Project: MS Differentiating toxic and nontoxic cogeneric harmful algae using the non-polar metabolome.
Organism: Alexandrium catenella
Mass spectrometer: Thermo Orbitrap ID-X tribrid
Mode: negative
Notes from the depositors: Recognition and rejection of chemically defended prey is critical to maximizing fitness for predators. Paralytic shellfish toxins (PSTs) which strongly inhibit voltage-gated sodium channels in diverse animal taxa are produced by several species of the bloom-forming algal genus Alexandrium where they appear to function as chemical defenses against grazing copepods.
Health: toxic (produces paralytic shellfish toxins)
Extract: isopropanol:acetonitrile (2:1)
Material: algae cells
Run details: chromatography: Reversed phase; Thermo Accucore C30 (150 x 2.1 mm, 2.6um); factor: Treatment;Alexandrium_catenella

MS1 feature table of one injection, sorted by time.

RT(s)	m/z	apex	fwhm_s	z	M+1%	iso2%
7	215.869	2.0e5	7	-	-	-
7	219.846	1.3e5	8	-	-	-
7	217.866	1.2e5	7	-	-	-
7	225.897	9.1e4	6	-	-	-
8	205.840	1.8e5	9	-	-	-
8	349.944	8.7e4	7	-	-	-
9	207.837	1.7e5	10	-	-	-
9	195.811	9.8e4	9	-	-	-
11	173.926	1.7e5	34	-	-	-
26	205.840	5.0e5	2	-	-	-
26	207.837	4.6e5	2	-	-	-
26	160.842	3.6e5	2	-	-	-
26	162.839	3.6e5	2	-	-	-
26	255.823	3.1e5	2	-	-	-
26	257.820	3.1e5	2	-	-	-
26	341.913	2.0e5	2	-	-	-
26	339.916	1.9e5	2	-	-	-
26	209.834	1.7e5	2	-	-	-
26	164.836	1.0e5	2	-	-	-
26	259.817	8.8e4	2	-	-	-
34	199.805	4.3e5	2	-	-	-
34	207.837	3.3e5	2	-	-	-
34	205.840	3.2e5	2	-	-	-
34	160.842	3.2e5	2	-	-	-
34	255.823	2.8e5	2	-	-	-
34	162.839	2.8e5	2	-	-	-
34	257.820	2.8e5	2	-	-	-
34	219.846	1.8e5	2	-	-	-
34	339.916	1.6e5	2	-	-	-
34	341.913	1.6e5	2	-	-	-
34	209.834	1.1e5	2	-	-	-
34	217.866	1.0e5	2	-	-	-
34	164.836	9.5e4	2	-	-	-
34	297.869	8.9e4	3	-	-	-
34	259.817	8.5e4	2	-	-	-
39	200.859	1.5e5	11	-	-	-
40	212.911	2.0e5	15	-	-	-
40	199.851	8.7e4	14	-	-	-
41	339.916	3.7e5	2	-	-	-
41	341.913	3.4e5	2	-	-	-
42	157.863	4.7e5	3	-	-	-
42	209.834	4.1e5	3	-	-	-
42	174.840	3.8e5	2	-	-	-
42	243.756	3.5e5	2	-	-	-
42	239.761	3.4e5	2	-	-	-
42	163.897	2.3e5	16	-	-	-
42	203.799	2.1e5	2	-	-	-
42	219.846	1.9e5	2	-	-	-
42	259.817	1.8e5	3	-	-	-
42	161.850	1.1e5	2	-	-	-
42	219.892	1.0e5	2	-	-	-
42	165.894	9.0e4	11	-	-	-
42	163.847	8.6e4	2	-	-	-
42	154.869	3.2e5	3	-	-	-
42	231.885	3.0e5	3	-	-	-
42	156.866	2.6e5	3	-	-	-
42	275.825	2.4e5	3	-	-	-
42	273.828	2.4e5	3	-	-	-
42	159.860	1.2e5	3	-	-	-
42	233.882	1.1e5	2	-	-	-
43	1197.534	1.5e5	4	1	59	-
43	950.675	1.0e5	9	-	-	-
43	351.104	9.3e4	7	-	-	-
43	282.032	8.8e4	6	-	-	-
44	294.039	3.0e5	7	-	-	-
44	294.953	2.8e5	6	-	-	-
44	192.959	2.5e5	5	-	-	-
44	233.928	2.3e5	5	-	-	-
44	595.260	1.9e5	12	-	-	-
44	208.906	1.8e5	5	-	-	-
44	725.509	1.7e5	11	-	-	-
44	248.864	1.5e5	6	-	-	-
44	294.075	1.4e5	4	-	-	-
44	310.860	1.4e5	6	-	-	-
44	260.947	1.3e5	5	-	-	-
44	235.925	1.1e5	5	-	-	-
44	757.423	9.9e4	3	-	-	-
44	232.998	9.6e4	6	-	-	-
44	351.117	9.5e4	6	-	-	-
44	182.046	9.1e4	4	-	-	-
44	266.044	4.3e5	7	1	11	34
44	168.038	4.0e5	6	-	-	-
44	366.881	4.0e5	6	1	36	97
44	939.642	4.0e5	5	1	49	32
44	258.062	3.5e5	8	-	-	-
44	212.006	3.5e5	6	-	-	-
44	181.017	3.3e5	6	-	-	-
44	310.070	3.1e5	6	-	-	-
44	388.876	3.0e5	5	1	22	82
44	215.033	2.6e5	7	-	-	-
44	377.911	2.5e5	6	-	-	-
44	289.949	2.5e5	4	1	27	43
44	264.868	2.0e5	4	-	-	-
44	196.911	1.9e5	7	-	-	-
44	585.232	1.7e5	5	-	-	-
44	227.967	1.7e5	7	-	-	-
44	344.059	1.5e5	9	-	-	-
44	432.142	1.5e5	4	-	-	-
44	341.088	1.4e5	5	-	-	-
44	243.957	1.4e5	5	-	-	-
